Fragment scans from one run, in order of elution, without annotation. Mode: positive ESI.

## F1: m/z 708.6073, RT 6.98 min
146.116=50
354.673=62
360.385=57
390.239=64
445.692=55
468.254=53
479.316=70
565.352=53
570.916=53
589.349=52
609.357=100
645.624=53
686.177=53
706.398=52

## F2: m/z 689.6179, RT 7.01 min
100.111=16
239.203=13
319.197=16
329.209=18
359.222=14
375.230=19
391.222=26
435.247=27
457.331=14
466.298=14
518.316=22
562.335=16
686.448=100
687.450=41

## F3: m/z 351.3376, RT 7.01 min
106.072=57
121.096=58
131.088=77
157.993=71
171.112=57
175.149=57
295.196=61
305.181=61
313.190=61
321.171=67
343.187=58
349.184=77
349.238=67
349.285=100

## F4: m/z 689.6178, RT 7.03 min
197.101=40
210.148=78
250.143=60
329.215=38
391.212=100
392.220=45
435.255=54
449.274=38
466.293=83
467.297=51
518.317=55
531.345=44
562.348=39
687.454=48

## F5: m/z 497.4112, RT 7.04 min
134.101=2
166.089=3
281.191=3
362.697=2
362.943=3
369.202=100
370.206=32
370.293=3
381.203=2
406.125=3
433.845=2
494.566=3
495.354=3
495.565=3

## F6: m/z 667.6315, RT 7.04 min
95.053=10
126.054=10
168.100=16
182.098=9
210.148=100
211.154=14
338.170=9
360.177=9
364.207=10
367.156=9
382.209=8
408.112=8
458.316=19
459.327=9

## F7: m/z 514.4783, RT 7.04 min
138.052=26
174.134=28
190.085=28
203.071=33
203.102=28
231.116=33
277.126=47
316.191=27
413.707=28
436.198=31
444.263=100
446.251=33
484.335=69
485.343=55

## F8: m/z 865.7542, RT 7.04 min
389.265=3
444.263=100
445.266=21
446.261=23
447.264=7
497.282=2

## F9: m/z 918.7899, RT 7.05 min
369.202=36
370.205=9
371.208=2
444.263=100
445.266=22
446.261=31
447.263=10
497.285=35
498.290=11
499.295=3
502.269=3
586.337=3

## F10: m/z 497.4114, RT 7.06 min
147.114=3
164.105=3
193.101=5
255.192=3
271.213=3
369.203=100
370.206=39
371.212=5
373.189=3
427.761=3
441.227=4
447.328=3
494.569=7
495.571=6

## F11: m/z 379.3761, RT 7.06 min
119.079=43
150.098=42
185.151=43
201.127=45
210.162=45
271.272=60
279.206=42
331.090=57
336.252=43
343.217=45
353.105=42
376.306=54
377.258=55
377.323=100

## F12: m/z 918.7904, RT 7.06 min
369.204=27
370.207=5
371.212=3
444.264=100
445.268=22
446.262=32
447.262=6
494.559=5
497.285=48
498.284=23
499.286=5
502.268=10
549.242=5
789.982=3

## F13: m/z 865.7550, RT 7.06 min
369.202=6
389.266=3
390.276=3
444.263=100
445.266=26
446.260=25
447.266=8
497.285=4

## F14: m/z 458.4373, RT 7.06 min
128.064=85
135.122=76
181.125=81
191.176=66
219.093=93
272.129=74
307.263=65
331.195=91
333.822=69
343.165=64
348.151=62
383.350=76
441.324=61
442.330=100

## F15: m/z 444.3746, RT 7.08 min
179.149=74
251.127=71
256.312=80
265.179=70
268.174=76
289.128=73
310.916=73
349.097=70
387.288=80
390.816=70
440.695=74
441.259=89
441.299=100
442.295=79

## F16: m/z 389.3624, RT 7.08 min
141.087=37
186.092=39
222.186=36
268.044=52
281.088=45
309.206=41
311.254=100
313.264=75
343.195=37
343.822=40
356.080=40
360.412=38
371.394=46
387.746=37

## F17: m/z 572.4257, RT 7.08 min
177.091=100
202.083=37
220.094=76
328.838=36
331.152=55
332.155=54
350.142=37
377.068=35
378.184=40
517.739=42
544.257=36
569.771=38
570.309=40
570.350=77

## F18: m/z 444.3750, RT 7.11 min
130.069=70
157.111=61
159.086=89
216.135=60
223.142=67
241.195=66
301.248=66
316.031=63
319.127=99
351.215=61
408.229=63
422.783=66
429.381=91
441.334=100

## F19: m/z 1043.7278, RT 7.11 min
226.945=69
353.191=51
467.192=62
481.200=53
571.232=52
581.251=54
586.348=100
595.278=64
682.295=59
743.323=55
753.326=70
853.390=89
939.420=83
1039.635=49

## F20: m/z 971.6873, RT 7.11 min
381.155=48
395.163=48
409.181=37
456.873=31
467.181=33
502.261=50
503.279=46
509.232=68
586.345=100
595.286=57
609.310=36
685.270=35
695.323=36
782.375=53

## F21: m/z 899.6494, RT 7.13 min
313.130=20
395.165=34
423.198=26
481.201=20
586.345=100
587.345=52
588.355=49
590.373=52
609.282=20
623.302=19
710.341=26
795.379=25
796.370=25
897.569=19

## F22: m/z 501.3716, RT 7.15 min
119.086=6
177.090=18
211.146=8
321.180=37
322.180=10
353.205=6
381.204=54
382.208=19
383.214=6
413.228=16
441.225=100
442.226=22
443.233=9
499.273=6

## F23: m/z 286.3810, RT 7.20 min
95.085=63
98.974=59
127.149=52
133.931=48
185.116=64
200.851=59
219.997=47
220.935=50
238.170=48
261.040=51
263.134=48
268.308=57
284.286=100
284.323=86

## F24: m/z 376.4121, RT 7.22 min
147.085=38
172.113=37
244.171=34
279.232=35
311.258=100
319.739=35
327.220=33
328.232=38
333.753=39
355.371=34
362.136=37
364.207=34
374.249=50
374.339=32

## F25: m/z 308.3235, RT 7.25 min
131.001=83
163.147=31
164.114=72
173.119=100
182.088=32
182.125=36
210.139=38
215.217=32
251.171=33
253.184=67
254.186=36
271.194=53
279.095=33
289.205=37

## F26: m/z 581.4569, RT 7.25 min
214.146=25
290.273=22
401.202=18
421.236=76
422.242=42
473.256=17
479.242=35
493.254=23
494.263=83
495.264=33
507.277=22
553.279=100
554.281=50
579.383=19

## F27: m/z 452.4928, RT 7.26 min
131.004=8
173.116=19
191.129=10
253.182=7
308.246=100
308.748=52
309.249=10
327.221=10
328.222=8
328.759=13
345.229=7
373.222=33
374.228=11
391.233=7

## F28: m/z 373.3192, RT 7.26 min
159.117=27
197.056=27
206.136=29
251.162=48
253.180=31
271.189=100
289.203=38
308.153=28
316.236=31
318.690=26
327.222=100
333.247=27
335.234=27
353.693=30

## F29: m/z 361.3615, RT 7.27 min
133.064=51
158.927=61
158.960=49
171.062=68
210.035=52
210.144=53
247.037=48
286.304=70
303.126=52
308.247=100
321.240=52
323.241=53
327.226=64
342.686=53

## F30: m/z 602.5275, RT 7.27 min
289.273=6
303.165=7
304.167=6
311.254=100
312.259=35
375.221=13
390.239=6
403.223=19
404.218=9
415.220=9
417.234=19
487.276=8
489.288=8
600.362=30

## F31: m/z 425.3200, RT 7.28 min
91.058=59
98.974=58
142.944=56
231.186=64
269.198=55
271.121=55
288.921=100
308.254=57
348.230=67
365.185=84
377.242=70
379.215=84
381.234=67
388.189=62

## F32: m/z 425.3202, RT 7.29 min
135.062=40
160.023=42
201.091=40
283.182=61
288.922=49
294.161=44
311.253=100
312.277=42
366.196=51
380.181=45
386.192=48
422.280=56
422.820=42
423.286=50

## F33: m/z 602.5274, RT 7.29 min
196.133=15
301.151=17
303.175=14
304.167=16
311.254=100
312.260=32
373.207=13
387.223=17
417.230=39
461.304=15
487.285=12
489.295=22
600.311=26
600.357=69

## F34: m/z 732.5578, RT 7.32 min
203.145=21
226.961=18
232.093=100
233.096=37
278.171=17
302.209=19
311.257=13
340.227=36
361.151=17
376.201=67
379.164=19
394.210=20
412.984=13
585.309=30

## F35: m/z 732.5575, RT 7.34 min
232.093=100
233.095=27
376.199=49
377.198=26
378.198=45
389.264=32
413.323=27
426.284=25
582.764=23
585.320=36
586.304=25
729.417=23
730.287=27
730.424=23

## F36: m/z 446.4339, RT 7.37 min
95.080=56
109.067=52
124.120=56
128.982=54
129.068=84
319.160=54
348.227=63
377.737=63
385.125=53
406.290=57
409.305=57
443.415=62
444.267=100
444.380=54

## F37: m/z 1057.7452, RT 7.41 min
178.093=67
344.218=60
381.162=96
385.137=67
413.315=100
444.174=63
496.229=71
564.336=81
646.237=60
669.339=78
671.287=93
767.348=75
853.412=66
867.393=95

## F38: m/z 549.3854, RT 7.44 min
162.102=48
177.090=100
219.092=55
259.067=48
288.936=52
356.100=48
375.139=48
434.228=60
489.234=82
517.226=53
522.929=50
531.228=79
534.432=66
547.357=82

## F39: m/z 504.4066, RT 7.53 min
139.074=26
145.099=20
147.129=19
173.099=18
177.088=31
187.145=100
273.185=19
284.124=25
323.847=22
369.242=20
370.262=18
383.181=17
490.939=19
502.269=64

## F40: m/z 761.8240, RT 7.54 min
150.084=7
192.130=7
235.153=8
262.177=48
263.181=24
276.137=7
346.238=7
374.305=12
375.311=18
389.267=11
392.313=100
393.312=38
448.308=7
452.189=7

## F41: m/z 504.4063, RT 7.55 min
159.135=30
177.092=51
177.163=31
187.147=27
259.171=28
262.177=39
271.214=28
282.118=31
329.133=30
346.716=28
407.128=30
444.760=28
480.314=28
502.270=100

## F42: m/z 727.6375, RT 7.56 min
211.117=63
250.142=100
368.257=57
369.249=68
372.214=49
374.186=50
409.307=59
442.831=53
459.250=56
473.268=92
504.309=83
512.211=54
532.316=51
724.430=66

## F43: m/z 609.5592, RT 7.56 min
207.131=34
298.243=25
313.182=23
314.261=38
319.223=100
320.227=40
336.167=26
456.108=24
536.129=26
549.248=31
567.252=27
569.177=25
592.208=26
607.287=26

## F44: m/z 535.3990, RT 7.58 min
121.078=18
290.172=19
313.277=17
337.273=21
380.720=18
460.227=16
489.225=55
489.265=37
490.256=17
492.855=17
502.234=36
517.257=100
519.270=17
533.322=36

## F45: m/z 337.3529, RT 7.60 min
109.107=37
137.138=34
184.028=29
198.185=32
199.926=29
241.133=35
243.928=29
257.051=31
282.152=38
297.189=38
301.285=45
319.297=61
334.774=38
335.234=100

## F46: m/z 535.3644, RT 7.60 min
447.216=18
473.228=33
474.203=19
478.226=19
489.224=18
489.264=27
502.205=27
506.226=18
507.235=24
507.267=23
517.224=100
518.228=48
518.266=30
533.244=17

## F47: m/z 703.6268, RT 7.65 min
176.841=39
177.088=56
183.101=69
187.076=38
191.057=40
210.151=45
226.952=41
232.124=64
259.082=39
374.301=100
442.230=39
481.102=44
639.422=39
661.366=39

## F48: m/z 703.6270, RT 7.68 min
158.960=72
184.081=83
187.147=65
226.950=96
329.168=67
349.201=65
377.193=60
397.197=64
430.905=100
437.136=59
449.273=62
467.254=58
472.140=85
635.294=58

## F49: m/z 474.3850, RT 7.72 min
123.040=62
142.095=62
161.133=66
211.980=70
243.172=63
248.109=69
284.136=66
313.149=79
315.202=81
347.221=89
388.241=69
453.145=62
455.703=60
472.339=100

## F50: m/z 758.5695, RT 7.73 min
164.109=8
232.094=100
233.095=10
253.137=9
290.205=13
315.156=8
362.191=9
379.167=11
396.282=8
402.216=18
403.217=10
405.222=11
611.318=22
755.128=11

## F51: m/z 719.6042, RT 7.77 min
158.955=52
225.066=57
265.969=48
325.283=57
329.173=53
341.242=47
369.234=49
369.299=100
370.294=63
421.312=55
465.229=45
466.225=51
566.372=47
687.364=56

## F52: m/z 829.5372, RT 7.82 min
221.078=27
226.952=30
235.097=58
288.917=31
321.169=55
372.005=31
380.097=28
445.244=27
521.211=30
549.900=30
572.661=31
743.274=100
764.730=32
782.731=35

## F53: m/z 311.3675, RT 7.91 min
109.095=66
125.119=66
149.133=74
164.145=67
165.156=59
221.140=76
228.122=73
232.922=63
266.145=57
275.268=60
290.144=61
293.286=100
294.004=81
294.209=60

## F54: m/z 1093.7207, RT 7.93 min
226.950=7
229.130=10
268.957=8
455.116=8
507.231=8
529.216=13
547.234=100
548.238=27
549.255=20
550.253=11
569.208=10
668.119=8
790.258=9
862.475=8

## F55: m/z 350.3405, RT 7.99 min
123.123=45
137.108=49
150.146=50
151.118=51
173.095=63
217.084=49
223.059=46
245.230=48
247.898=48
280.262=100
307.148=51
325.721=46
348.268=47
348.331=49

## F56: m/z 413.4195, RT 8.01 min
185.137=68
189.095=63
222.132=65
233.071=63
265.187=68
271.161=70
287.201=100
333.085=66
343.177=67
371.164=67
376.316=78
380.690=65
391.744=77
411.330=86

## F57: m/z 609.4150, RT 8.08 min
223.091=33
459.215=37
477.230=43
485.233=35
515.244=74
519.227=33
521.248=48
531.237=55
533.252=33
549.248=62
551.253=45
559.220=39
578.234=42
591.261=100

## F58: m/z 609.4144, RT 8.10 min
476.219=30
485.225=23
487.208=27
500.215=23
504.246=29
515.243=37
518.226=25
531.233=45
549.250=31
550.252=63
559.229=100
560.230=36
591.258=48
592.256=44

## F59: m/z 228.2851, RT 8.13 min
95.090=44
98.106=60
109.095=59
128.074=50
130.996=51
145.929=100
149.132=51
179.079=54
184.147=45
186.127=57
186.950=46
204.127=66
221.146=60

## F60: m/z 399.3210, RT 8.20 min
162.972=40
191.177=44
228.962=53
281.272=39
311.370=51
330.338=48
349.324=40
369.334=47
380.796=71
384.264=45
386.131=43
397.212=100
397.329=50
397.709=80

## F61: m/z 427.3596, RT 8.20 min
135.008=47
141.899=51
144.026=68
151.077=56
176.117=66
226.953=100
226.985=57
227.954=48
311.291=68
313.892=51
320.951=59
369.243=52
391.274=87
406.793=60

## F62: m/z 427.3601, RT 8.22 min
117.068=10
327.220=14
333.207=28
334.210=17
349.246=13
388.273=75
388.772=100
389.275=31
389.779=18
391.282=49
392.278=12
394.275=11
411.318=14
425.235=11

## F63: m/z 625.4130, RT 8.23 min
220.935=48
333.213=59
388.271=61
388.775=69
406.259=54
406.765=39
407.254=37
424.753=35
451.216=42
465.225=35
521.264=46
538.252=100
565.240=38
581.272=38

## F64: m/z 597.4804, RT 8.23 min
193.142=39
363.145=48
382.288=39
390.837=38
393.829=36
401.252=35
502.272=34
521.133=34
541.855=34
555.307=43
567.282=36
574.824=38
595.245=34
595.383=100

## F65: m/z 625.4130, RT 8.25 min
388.767=48
420.231=40
451.208=65
466.231=100
492.215=54
493.257=58
494.262=46
509.218=45
521.257=80
523.246=60
538.258=62
547.238=64
565.238=70
608.252=42

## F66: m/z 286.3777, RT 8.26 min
98.972=61
185.099=69
192.918=51
211.143=56
213.132=75
243.128=51
244.234=62
261.239=62
263.124=63
264.132=55
264.996=56
267.122=58
280.014=52
284.286=100

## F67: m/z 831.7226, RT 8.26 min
357.239=15
358.236=17
388.770=11
391.284=14
425.240=13
427.194=9
427.259=100
428.258=33
429.255=43
430.887=12
456.127=11
629.822=9
643.878=9
649.663=9

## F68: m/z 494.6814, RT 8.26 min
129.989=15
175.209=17
226.948=15
243.236=15
312.684=14
357.232=35
358.242=20
366.273=14
382.677=13
391.289=14
427.254=100
429.255=24
448.235=12
492.555=13

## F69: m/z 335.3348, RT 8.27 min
107.051=67
199.061=62
235.133=63
255.234=60
258.935=74
277.108=68
287.881=58
294.175=67
305.244=66
316.298=74
323.107=66
333.154=62
333.244=100
333.310=64

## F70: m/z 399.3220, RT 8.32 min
112.989=16
168.978=27
176.085=15
180.098=17
210.141=15
241.167=14
255.123=31
341.222=14
379.247=16
396.217=31
396.715=49
397.217=100
397.311=22
397.718=87

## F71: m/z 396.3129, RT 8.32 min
93.069=39
103.019=39
131.001=100
193.214=39
195.127=40
249.216=77
252.952=37
264.235=37
295.186=37
343.152=48
359.158=84
359.227=39
374.229=41
377.176=45

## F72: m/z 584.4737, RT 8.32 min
131.005=16
205.036=15
254.122=38
255.121=20
341.158=12
359.174=19
377.176=14
396.217=100
396.719=44
397.218=36
397.719=16
416.189=12
436.145=11
582.382=11

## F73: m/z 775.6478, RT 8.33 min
254.126=4
396.216=10
396.720=4
397.218=7
397.718=5
398.215=4
399.228=100
400.228=19
401.224=25
402.231=6
584.332=8
585.332=8
586.344=5
586.830=4

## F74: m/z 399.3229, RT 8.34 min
131.000=11
161.026=10
217.104=12
218.099=10
223.047=13
254.134=11
329.982=10
378.216=10
390.769=12
396.219=14
396.715=19
397.218=80
397.290=16
397.718=100

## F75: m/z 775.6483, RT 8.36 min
191.076=10
309.212=11
322.138=11
341.276=10
359.185=11
369.298=12
371.163=12
399.227=100
400.235=28
401.228=33
424.901=11
437.230=11
479.308=10
563.169=10

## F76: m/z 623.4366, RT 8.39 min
477.236=55
485.240=48
503.239=71
515.248=41
522.264=42
531.237=41
532.243=77
533.251=44
549.251=96
550.253=78
551.267=100
559.234=78
577.243=48
605.283=46

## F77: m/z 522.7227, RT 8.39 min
211.976=50
223.088=47
228.013=56
251.085=50
286.137=48
380.227=50
404.682=54
405.090=48
422.226=52
447.454=50
454.223=50
483.362=72
504.239=100
520.295=48

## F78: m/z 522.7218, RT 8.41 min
166.095=48
177.092=50
197.130=57
203.141=41
255.210=46
270.319=41
312.211=42
458.346=43
459.263=45
474.202=61
476.280=45
502.784=43
503.244=100
506.064=48

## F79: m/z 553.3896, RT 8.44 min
135.113=13
145.099=12
173.134=12
210.103=12
239.054=12
254.073=13
278.902=16
288.921=20
355.059=14
550.248=100
550.385=13
550.628=19
551.260=81
551.380=20

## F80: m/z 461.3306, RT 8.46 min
165.084=36
166.087=42
218.116=38
244.989=38
281.006=36
301.672=43
355.126=39
389.255=46
406.269=37
406.746=38
425.245=100
426.244=70
426.283=42
427.240=81

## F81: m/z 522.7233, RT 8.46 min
177.113=32
216.757=31
225.137=27
237.058=28
270.317=42
463.220=27
464.249=39
474.204=31
483.337=27
488.214=47
491.787=30
493.255=33
503.245=100
504.251=82

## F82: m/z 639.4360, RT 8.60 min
451.214=93
465.230=74
466.236=52
467.240=45
492.215=46
493.261=76
504.250=40
521.249=85
522.254=36
523.238=36
537.251=42
538.259=100
547.227=36
565.247=46

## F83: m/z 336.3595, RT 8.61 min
176.217=51
179.137=71
182.060=60
196.140=56
205.143=73
223.951=51
237.237=49
255.262=55
258.278=45
269.874=53
295.199=51
317.306=100
334.237=78
334.364=53

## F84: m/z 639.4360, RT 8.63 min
451.211=35
465.236=28
466.235=49
467.243=24
477.228=29
492.215=24
493.257=56
503.239=44
521.251=23
523.237=47
537.248=32
538.257=100
539.263=47
565.243=62

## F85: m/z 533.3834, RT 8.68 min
131.084=23
210.120=25
277.093=23
414.800=24
462.213=22
487.255=35
497.984=23
499.219=27
505.298=22
515.239=100
515.530=26
516.249=49
531.381=25
531.420=32

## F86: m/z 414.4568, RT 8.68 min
63.021=6
127.997=6
171.148=8
187.061=6
227.202=11
242.212=11
270.241=100
271.247=19
309.183=5
352.304=5
370.354=5
376.309=5
381.216=6
412.322=6

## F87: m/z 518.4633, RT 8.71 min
166.103=38
253.262=43
317.195=36
342.692=34
404.421=34
439.399=38
449.155=37
473.881=35
476.470=36
503.238=42
515.340=47
515.386=90
515.797=40
516.395=100

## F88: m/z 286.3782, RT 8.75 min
105.071=56
105.091=55
112.117=58
119.083=63
215.149=97
248.186=61
270.063=63
284.178=64
284.297=100
284.329=95

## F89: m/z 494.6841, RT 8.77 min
127.143=35
158.967=37
181.033=50
226.949=100
242.280=45
243.012=38
267.268=39
283.171=38
288.924=51
316.275=38
395.709=38
450.824=37
459.058=41
487.274=50

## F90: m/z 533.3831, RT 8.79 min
446.236=8
471.251=17
477.260=15
487.248=13
500.219=30
500.269=8
501.226=11
502.232=8
505.254=11
506.260=9
515.243=100
516.246=50
517.251=16
531.238=21

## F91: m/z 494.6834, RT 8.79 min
156.080=54
158.969=78
196.193=54
235.248=61
242.287=54
288.926=100
293.158=53
305.128=72
379.130=74
397.287=57
407.233=56
479.312=56
481.188=61
492.339=63

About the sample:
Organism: Cyanobacteria
Acquired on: maXis
Preparation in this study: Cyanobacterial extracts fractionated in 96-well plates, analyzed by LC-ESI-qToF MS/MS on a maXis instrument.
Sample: method: LC-ESI-qToF MS/MS, maXis
Data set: Cyanobacteria
Repository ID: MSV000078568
